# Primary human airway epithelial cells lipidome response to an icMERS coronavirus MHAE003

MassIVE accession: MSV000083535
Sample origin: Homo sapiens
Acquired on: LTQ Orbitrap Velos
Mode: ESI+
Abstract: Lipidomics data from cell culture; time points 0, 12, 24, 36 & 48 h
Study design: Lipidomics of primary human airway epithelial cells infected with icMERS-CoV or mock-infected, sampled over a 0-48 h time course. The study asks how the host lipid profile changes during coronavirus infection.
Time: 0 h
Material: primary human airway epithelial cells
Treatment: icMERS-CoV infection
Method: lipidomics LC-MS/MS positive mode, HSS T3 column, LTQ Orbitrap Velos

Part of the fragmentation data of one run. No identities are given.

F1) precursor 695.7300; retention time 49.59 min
(184.1577 16) (185.0982 7) (430.8177 6) (571.8689 19) (593.5098 7) (594.6395 10) (637.8300 24) (638.8626 7) (639.6286 17) (649.8079 18) (650.6462 100) (660.8737 8) (677.8275 43) (678.7993 14)

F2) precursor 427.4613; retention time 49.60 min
(111.1170 4) (129.1204 8) (185.1725 40) (185.8346 8) (203.2496 15) (217.2196 9) (269.2812 47) (315.3722 100) (342.6837 12) (371.4455 8) (385.4286 5) (395.6751 4) (411.3105 7)

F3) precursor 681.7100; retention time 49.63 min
(473.6538 12) (579.6135 11) (607.8154 13) (618.7027 19) (621.8617 28) (623.9012 29) (625.6641 93) (636.5838 25) (637.6697 12) (645.7404 19) (646.8464 12) (649.8464 68) (663.7468 100) (664.7369 24)

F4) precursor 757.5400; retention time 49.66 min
(124.9998 5) (138.1271 4) (155.0098 5) (184.0731 100) (185.0766 23) (186.0777 12) (339.2902 4)

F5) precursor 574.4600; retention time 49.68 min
(308.3044 100) (308.9783 10) (555.7571 3) (556.6538 37)

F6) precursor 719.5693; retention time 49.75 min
(184.0840 100) (701.7826 24)

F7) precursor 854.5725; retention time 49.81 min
(511.5501 11) (529.6753 11) (531.9352 11) (659.2122 17) (683.4307 13) (741.8638 17) (742.9429 17) (794.7029 24) (796.8789 15) (818.9033 12) (820.0490 24) (820.9878 17) (836.8652 100) (837.8470 43)

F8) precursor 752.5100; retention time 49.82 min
(146.9816 78) (184.0732 18) (363.2891 9) (364.2607 4) (389.3048 19) (439.2215 4) (547.4719 35) (569.4535 100) (693.4457 56) (752.5186 32)

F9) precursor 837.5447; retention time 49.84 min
(106.9087 8) (146.9812 17) (153.1377 7) (184.0730 100) (227.2001 26) (228.2035 27) (255.2304 6) (260.7986 6) (409.4777 7) (504.3891 7) (547.4780 9) (569.4559 10) (727.5718 7) (770.7130 7)

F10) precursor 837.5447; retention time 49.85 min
(184.1839 12) (481.4000 14) (577.9058 37) (581.5902 12) (624.8040 16) (628.8196 17) (652.7354 53) (724.8622 11) (725.8979 15) (752.7574 100) (777.8901 14) (778.8961 20) (819.8875 68) (820.8986 11)

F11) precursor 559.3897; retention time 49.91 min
(503.3894 100) (504.0658 4) (540.6759 5) (541.6453 11)

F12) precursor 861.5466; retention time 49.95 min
(106.9459 4) (120.8764 4) (184.0730 80) (265.0071 7) (283.0185 100) (284.0218 31) (285.0226 22) (377.9797 4) (439.6889 4) (472.1502 4) (578.5114 5) (579.5251 25) (617.4131 4) (661.4292 5)

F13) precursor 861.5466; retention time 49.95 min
(283.1415 18) (284.1213 5) (579.7184 8) (601.7875 17) (676.8875 4) (730.7480 100) (731.7369 3) (843.8864 7)

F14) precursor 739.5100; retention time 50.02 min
(155.0506 10) (211.1595 19) (401.4563 25) (457.4871 21) (475.5109 43) (529.6974 10) (603.7725 100) (604.8158 5) (679.7938 9) (680.7733 22) (683.8696 5) (720.8352 10) (721.8154 12) (722.8452 6)

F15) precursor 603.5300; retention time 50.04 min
(314.3741 100) (315.3669 43) (547.5901 4) (585.7266 8)

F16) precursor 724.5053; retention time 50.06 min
(439.2035 3) (495.2653 15) (511.2606 44) (551.3284 15) (567.3230 100) (605.3754 4) (607.3905 5) (623.3853 85) (661.4372 4) (679.4478 25)

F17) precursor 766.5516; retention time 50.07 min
(95.0854 5) (155.0102 11) (184.0732 100) (185.0766 15) (186.0777 6) (211.0360 4) (511.2609 7) (567.3207 12) (623.3838 8)

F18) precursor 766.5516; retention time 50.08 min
(184.1971 55) (377.3942 17) (390.4558 9) (623.6890 17) (625.8553 61) (629.8310 5) (679.6588 100) (681.5466 7) (706.8656 9) (707.8882 5) (708.8726 12) (747.8887 14) (748.8649 34) (749.7645 44)

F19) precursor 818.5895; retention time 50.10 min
(585.8015 20) (601.7615 18) (605.7252 15) (633.8285 99) (677.8293 14) (707.0361 20) (720.7156 15) (738.0088 19) (759.9514 32) (761.0570 20) (784.8911 37) (786.8246 27) (800.8276 100) (801.8921 36)

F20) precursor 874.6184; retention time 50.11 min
(195.0921 54) (522.7902 11) (540.7321 3) (614.7150 14) (689.8833 100) (739.7585 3) (762.0192 6) (762.8695 5) (800.9377 3) (839.0585 3) (840.0060 6) (841.0188 4) (856.9902 31) (857.7825 8)

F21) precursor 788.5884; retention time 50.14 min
(184.1172 31) (601.7695 12) (602.8260 16) (603.7054 100) (730.7594 30) (770.8486 9)

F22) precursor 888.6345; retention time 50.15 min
(195.0912 50) (211.2543 100) (575.7054 8) (602.9476 8) (612.7913 7) (629.7784 22) (636.2637 8) (704.9318 11) (731.8873 7) (777.8563 9) (833.2699 7) (857.8945 28) (871.0632 12) (872.0314 48)

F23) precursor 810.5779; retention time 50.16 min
(184.1373 16) (601.7271 4) (625.0211 3) (625.7656 100) (626.7723 3) (651.7737 10) (652.7654 6) (669.8573 34) (679.8530 3) (712.7964 4) (752.8217 3) (792.8662 25) (793.8180 7)

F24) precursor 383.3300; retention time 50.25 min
(163.2039 16) (175.2063 5) (327.2734 100) (328.1905 11)

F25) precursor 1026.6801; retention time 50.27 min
(283.3062 4) (520.7937 7) (521.7754 9) (522.8255 15) (684.9915 4) (846.9056 12) (864.1090 8) (864.9976 10) (868.1765 4) (913.9415 4) (969.0602 5) (995.0228 12) (1008.8909 100) (1009.5007 7)

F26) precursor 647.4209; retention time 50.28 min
(479.2343 5) (535.2968 51) (591.3594 100) (647.4222 89)

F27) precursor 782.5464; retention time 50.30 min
(184.1047 100) (185.1385 14) (186.0826 4) (346.4087 5) (479.5773 3) (641.6500 39) (647.6253 27) (670.8630 3) (695.6292 45) (723.7150 9) (724.8353 6) (763.8044 7) (764.8145 22) (765.9009 5)

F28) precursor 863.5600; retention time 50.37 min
(520.6686 5) (521.7382 24) (539.6836 5) (577.7677 4) (602.7545 5) (603.7140 12) (731.6986 6) (732.7844 20) (751.8073 5) (803.9875 5) (805.8738 4) (831.8181 13) (845.8832 100) (846.9216 4)

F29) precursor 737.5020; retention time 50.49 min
(95.0451 6) (121.1027 11) (144.8405 6) (184.0733 100) (185.0766 20) (186.0778 12) (195.8873 7) (206.1320 7) (345.3100 7) (476.9634 6) (514.7529 7) (538.4714 6) (557.2040 7) (673.1431 7)

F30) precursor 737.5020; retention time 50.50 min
(184.1591 28) (551.8208 20) (552.7604 73) (595.7255 22) (596.7300 100) (625.6969 10) (645.7217 11) (661.6693 67) (679.6855 38) (680.6212 11) (681.7272 13) (718.9200 29) (719.7870 46) (720.8716 11)

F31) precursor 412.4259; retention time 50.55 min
(154.1848 18) (216.2708 19) (221.2787 16) (283.3504 24) (286.3202 11) (296.2821 11) (301.3769 54) (324.8248 22) (363.3998 11) (369.4299 14) (370.6853 100) (381.8251 15) (382.7144 61) (393.7169 43)

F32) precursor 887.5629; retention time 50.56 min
(106.9060 15) (153.1819 11) (184.0732 100) (199.0083 12) (255.2038 11) (260.2109 11) (283.0187 47) (284.0229 13) (285.0230 13) (345.2772 21) (369.2362 11) (600.5728 12) (627.5353 86) (746.5587 14)

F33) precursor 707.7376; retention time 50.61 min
(184.1068 100) (184.9988 11) (186.1019 7) (356.2693 33) (357.0513 7) (567.8152 4) (645.8274 8) (649.0077 4) (650.7399 13) (652.6711 7) (663.6445 19) (689.9172 6) (690.7401 27) (691.7346 11)

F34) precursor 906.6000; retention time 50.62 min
(601.8284 62) (720.6748 41) (794.8474 26) (807.9852 15) (825.8337 12) (830.9438 18) (845.8236 14) (847.0157 14) (848.9373 32) (861.8746 15) (871.8905 17) (888.0337 17) (889.0153 100) (889.8015 17)

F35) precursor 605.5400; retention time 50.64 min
(135.1749 31) (149.1666 35) (152.1959 9) (249.2289 13) (512.7250 10) (529.6727 17) (530.7464 100) (531.7239 46) (547.6872 11) (548.7885 24) (549.6398 76) (586.7919 29) (587.7718 58) (588.8349 10)

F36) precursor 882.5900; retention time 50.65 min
(529.6115 4) (571.4319 4) (577.6919 100) (603.7688 3) (627.8544 4) (696.8716 7) (742.9492 5) (769.9763 8) (770.8506 5) (822.9220 4) (824.9053 9) (847.9240 4) (864.9092 26) (866.0654 6)

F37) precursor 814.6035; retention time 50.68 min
(184.0828 28) (227.2681 4) (529.0598 3) (605.7593 3) (627.7282 12) (628.7545 12) (629.7429 100) (701.9318 5) (702.8470 6) (755.7817 4) (756.7699 10) (782.7550 5) (796.7914 18)

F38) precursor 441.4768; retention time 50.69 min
(157.8210 22) (203.1916 88) (204.1510 21) (259.7846 30) (298.7240 29) (331.6923 26) (353.7132 73) (354.6985 42) (357.6523 100) (368.3547 31) (369.6924 21) (395.4798 39) (397.6710 50) (409.6541 49)

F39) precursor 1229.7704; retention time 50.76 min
(753.7118 23) (846.3014 22) (914.9703 21) (970.4716 30) (1043.0377 21) (1060.0568 29) (1085.3013 46) (1090.1583 26) (1112.3192 21) (1118.2432 43) (1170.0509 31) (1172.2958 30) (1213.2241 100) (1219.0480 24)

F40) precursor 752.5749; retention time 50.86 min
(146.9816 16) (184.0732 100) (547.4719 6) (569.4536 15) (693.4454 4)

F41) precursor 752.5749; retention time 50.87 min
(184.1273 26) (569.7031 19) (693.6565 100) (694.5386 3) (706.7075 10)

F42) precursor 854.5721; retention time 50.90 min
(184.1160 8) (494.5870 13) (575.6996 38) (585.8315 13) (588.6830 14) (695.7351 14) (741.8552 10) (779.2395 8) (794.8904 18) (796.8202 30) (820.9222 35) (836.2295 8) (836.8917 100) (837.9127 19)

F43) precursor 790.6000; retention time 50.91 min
(184.1209 86) (577.7784 4) (603.7357 11) (604.7463 16) (605.7261 100) (606.4668 5) (731.7469 5) (732.7759 7) (771.9486 4) (772.8500 16) (773.8540 4)

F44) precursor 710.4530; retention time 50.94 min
(164.0076 19) (181.1350 5) (184.0729 64) (184.1401 5) (185.0771 15) (244.0551 5) (483.7477 5) (513.3165 5) (547.4750 12) (560.9247 5) (569.4523 19) (591.1810 5) (624.7250 5) (647.4205 100)

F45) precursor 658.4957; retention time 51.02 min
(294.2625 23) (322.3422 19) (459.4071 13) (546.6097 25) (571.6654 15) (599.8015 13) (600.6832 14) (601.7421 17) (602.6420 8) (626.7063 85) (627.7578 52) (639.8212 36) (640.7724 100) (641.7555 27)

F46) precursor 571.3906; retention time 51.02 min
(424.7682 7) (459.6589 5) (496.8693 5) (511.6091 5) (513.6664 11) (514.6016 12) (515.5674 100) (525.4302 4) (526.7209 5) (535.8226 6) (536.7599 6) (552.7545 66) (553.7213 78) (554.7101 11)

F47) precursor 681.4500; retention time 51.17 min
(475.2568 3) (494.2529 9) (495.2574 14) (496.2675 5) (497.2711 7) (549.3060 6) (550.3155 32) (551.3184 75) (553.3332 5) (605.3738 3) (606.3763 19) (607.3813 100) (663.4430 48)

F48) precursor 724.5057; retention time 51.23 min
(184.0730 4) (493.2503 4) (495.2640 4) (549.3123 41) (551.3278 8) (605.3752 100) (607.3918 5) (661.4379 92) (679.4476 9)

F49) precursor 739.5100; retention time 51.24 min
(95.0856 11) (155.0100 30) (184.0733 100) (185.0773 14) (186.0768 10) (205.8967 5) (211.0359 12) (214.1790 6) (232.9272 5) (258.1371 7) (598.4864 10) (737.7309 7)

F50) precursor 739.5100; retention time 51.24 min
(184.1215 9) (597.7885 7) (598.7509 100) (599.7894 3) (641.6259 5) (648.7162 9) (679.7194 4) (680.7174 20) (681.7628 18) (693.7579 5) (720.8624 7) (722.4694 79) (723.1259 4)

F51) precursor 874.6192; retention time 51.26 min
(195.0758 43) (196.1626 55) (196.8241 9) (581.7314 4) (605.8008 10) (614.8137 5) (679.6055 23) (680.7097 14) (689.8534 100) (756.8281 5) (757.7817 37) (761.9037 5) (856.4001 5) (857.0610 18)

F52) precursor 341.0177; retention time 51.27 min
(91.0575 2) (324.9865 38) (341.0176 100)

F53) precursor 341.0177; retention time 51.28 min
(281.3366 8) (285.3140 7) (304.3494 3) (325.0699 100) (326.1608 11)

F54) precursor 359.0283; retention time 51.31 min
(135.0953 10) (150.1676 17) (187.1283 20) (191.1615 62) (203.2337 11) (204.2342 17) (221.7620 15) (261.2029 12) (264.2573 15) (270.1551 29) (298.8282 48) (314.3513 16) (331.4013 100) (343.3995 26)

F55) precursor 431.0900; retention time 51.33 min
(149.0447 27) (151.0414 10) (167.0552 11) (201.1271 6) (202.1303 6) (225.0428 4) (326.9825 5) (341.0174 8) (342.0181 7) (343.0152 43) (359.0283 20) (360.0290 17) (361.0257 100) (431.0862 8)

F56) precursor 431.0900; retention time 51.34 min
(341.1552 17) (342.1566 16) (343.1339 100) (343.9882 4)

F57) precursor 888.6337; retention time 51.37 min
(287.2407 18) (603.8385 100) (604.8245 6) (627.9718 6) (629.7637 43) (704.9844 5) (744.8301 6) (756.9276 6) (757.9034 21) (758.9255 44) (829.9360 7) (831.9550 10) (871.1439 6) (871.9414 22)

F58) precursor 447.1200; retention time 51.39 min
(149.0446 30) (150.0437 6) (151.0413 11) (167.0551 11) (169.0520 4) (225.0426 6) (227.0386 5) (326.9832 8) (341.0177 7) (342.0177 5) (343.0152 44) (359.0280 19) (360.0285 18) (361.0256 100)

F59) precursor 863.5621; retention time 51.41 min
(477.4633 16) (577.7275 11) (603.6746 63) (678.8655 19) (722.6078 11) (730.6276 12) (731.7319 38) (732.7765 100) (787.7432 16) (803.9785 12) (805.8458 12) (832.1661 11) (845.0601 18) (845.9102 62)

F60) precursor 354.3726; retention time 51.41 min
(103.1396 100) (175.1335 51) (267.1244 6) (298.3740 4) (336.4101 20) (337.3724 42)

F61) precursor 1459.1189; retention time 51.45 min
(703.2156 3) (703.8319 48) (756.7773 80) (757.4429 4) (770.8001 8) (939.8760 100)

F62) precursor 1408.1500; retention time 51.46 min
(98.9842 4) (124.9998 11) (184.0733 100) (185.0770 13) (186.0777 3)

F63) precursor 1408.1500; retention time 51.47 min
(686.8596 3) (703.9073 87) (704.8201 100) (705.7709 24) (718.8533 4) (886.4109 4) (887.0432 45) (887.9341 74) (888.8871 22)

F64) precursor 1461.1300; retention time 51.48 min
(703.8590 44) (704.8281 46) (705.8378 10) (730.8316 9) (731.8127 3) (756.8391 59) (757.8213 71) (758.8018 18) (770.8354 7) (771.8407 9) (939.9028 66) (940.9148 100) (941.9030 25)

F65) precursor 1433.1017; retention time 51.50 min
(703.8107 62) (704.8264 24) (717.8923 3) (730.8065 87) (731.7789 37) (744.8152 9) (745.7830 3) (913.8483 100) (914.8622 47)

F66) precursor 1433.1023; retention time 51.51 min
(703.8007 58) (730.7703 78) (744.8298 8) (913.8943 100)

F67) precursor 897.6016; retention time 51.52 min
(283.1644 42) (482.7345 27) (615.0992 31) (628.7343 29) (703.9104 57) (712.6410 34) (756.8433 100) (780.9557 49) (784.9148 85) (785.9728 54) (826.4595 48) (836.8838 42) (862.0492 48) (879.9207 77)

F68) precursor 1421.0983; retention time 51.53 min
(703.8448 56) (717.7725 4) (718.8256 79) (732.8002 9) (901.8828 100) (902.7059 4)

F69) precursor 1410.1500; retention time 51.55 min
(124.9998 5) (184.0732 100) (185.0769 22) (186.0777 12)

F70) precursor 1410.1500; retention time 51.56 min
(686.8849 3) (687.8633 3) (703.7749 40) (704.7876 100) (705.7737 100) (706.7764 55) (707.8121 7) (718.7405 3) (719.7531 4) (886.9014 14) (887.8900 52) (888.8811 84) (889.8838 48) (890.9249 11)

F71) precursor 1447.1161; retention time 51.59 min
(703.7708 55) (717.8468 3) (744.8014 77) (758.9181 9) (927.8602 100)

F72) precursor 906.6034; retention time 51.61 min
(310.3088 40) (429.1626 43) (569.2458 91) (629.7361 54) (640.5295 50) (660.6741 53) (666.5491 41) (783.2787 41) (790.1212 40) (822.8960 50) (848.6481 69) (888.3929 71) (889.0256 100) (890.0000 83)

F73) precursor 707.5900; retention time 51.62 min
(124.9998 3) (184.0732 100) (185.0768 42) (186.0775 46) (187.0810 11)

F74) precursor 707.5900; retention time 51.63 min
(184.1038 100) (185.0852 48) (186.1054 42) (187.0916 9) (688.7653 16) (689.9210 10)

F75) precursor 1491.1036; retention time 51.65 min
(703.7705 61) (704.8378 44) (705.8263 13) (732.8711 11) (744.8470 12) (756.9067 8) (758.9745 9) (760.9081 17) (786.7723 51) (787.8822 47) (788.8916 69) (970.0627 46) (970.9169 75) (972.0134 100)

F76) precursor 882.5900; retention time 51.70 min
(308.3542 18) (310.2424 12) (416.4608 15) (603.8711 25) (605.7929 11) (627.8596 18) (642.7054 13) (696.7899 21) (697.7711 10) (770.6046 31) (771.5540 13) (823.9325 17) (864.9252 100) (865.8760 12)

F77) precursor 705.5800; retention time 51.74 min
(184.0732 100) (185.0769 26) (186.0776 11)

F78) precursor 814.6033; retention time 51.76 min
(184.1920 32) (601.7205 3) (605.8088 4) (627.9835 9) (628.8658 11) (629.7156 100) (630.6927 4) (697.8845 4) (755.8096 6) (756.9370 18) (761.8960 3) (796.8392 13) (797.8882 4)

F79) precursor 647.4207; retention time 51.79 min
(479.2346 6) (535.2972 54) (591.3599 100) (647.4227 90)

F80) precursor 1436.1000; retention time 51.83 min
(703.8146 15) (704.8152 21) (705.8235 17) (706.7570 83) (720.7782 12) (730.7667 100) (731.8330 30) (732.7615 23) (744.7583 16) (889.8722 5) (913.8228 22) (914.9005 39) (915.8486 37) (916.8540 11)

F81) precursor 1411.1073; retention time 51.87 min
(703.8312 5) (704.8138 8) (705.9952 8) (706.7830 100) (707.7712 12) (708.7866 7) (720.7549 16) (889.7692 12) (890.8790 11) (891.8976 9)

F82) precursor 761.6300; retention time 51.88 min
(184.1341 83) (185.1039 14) (310.3482 4) (491.8075 4) (575.7126 15) (576.6621 100) (620.8033 12) (667.8708 4) (687.6113 4) (703.8093 15) (743.0128 6) (743.9891 8) (744.7731 5) (752.6887 5)

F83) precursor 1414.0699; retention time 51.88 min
(706.8400 90) (707.7922 100) (708.7640 20) (720.8054 12) (721.8087 14) (889.8583 6) (890.8922 8) (1354.3616 5)

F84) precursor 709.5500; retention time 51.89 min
(124.9997 5) (184.0732 100) (185.0768 32) (186.0775 22)

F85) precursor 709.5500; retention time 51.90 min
(184.1251 100) (185.1297 32) (186.1028 17)

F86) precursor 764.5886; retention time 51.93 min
(577.7466 11) (578.7166 10) (579.7627 68) (706.7739 100)

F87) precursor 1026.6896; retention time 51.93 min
(522.7052 21) (540.0403 4) (540.7384 100) (702.7490 21) (864.8593 36) (1009.1005 5)

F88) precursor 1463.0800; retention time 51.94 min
(706.7664 93) (707.7831 31) (720.8403 13) (731.8751 5) (756.8259 100) (757.8081 43) (770.8257 13) (771.8035 5) (889.8403 6) (939.8926 6) (940.9154 3) (1403.4341 5) (1404.4780 4)

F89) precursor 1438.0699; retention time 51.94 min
(706.7252 82) (707.7319 90) (708.7264 19) (720.7671 11) (721.7508 11) (730.7556 77) (731.7130 100) (732.7228 24) (744.7311 12) (745.8359 13) (890.9198 6) (914.8491 7) (1378.3473 7) (1379.4111 5)

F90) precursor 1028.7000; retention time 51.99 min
(522.7114 20) (523.7657 23) (524.6556 16) (540.7094 68) (541.7745 93) (542.7313 100) (543.5386 5) (703.0195 10) (703.9202 13) (704.8529 45) (865.1779 11) (865.9199 23) (866.9893 70) (1011.0621 20)

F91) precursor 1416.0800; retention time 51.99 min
(124.9997 4) (184.0731 100) (185.0767 21) (186.0775 10)
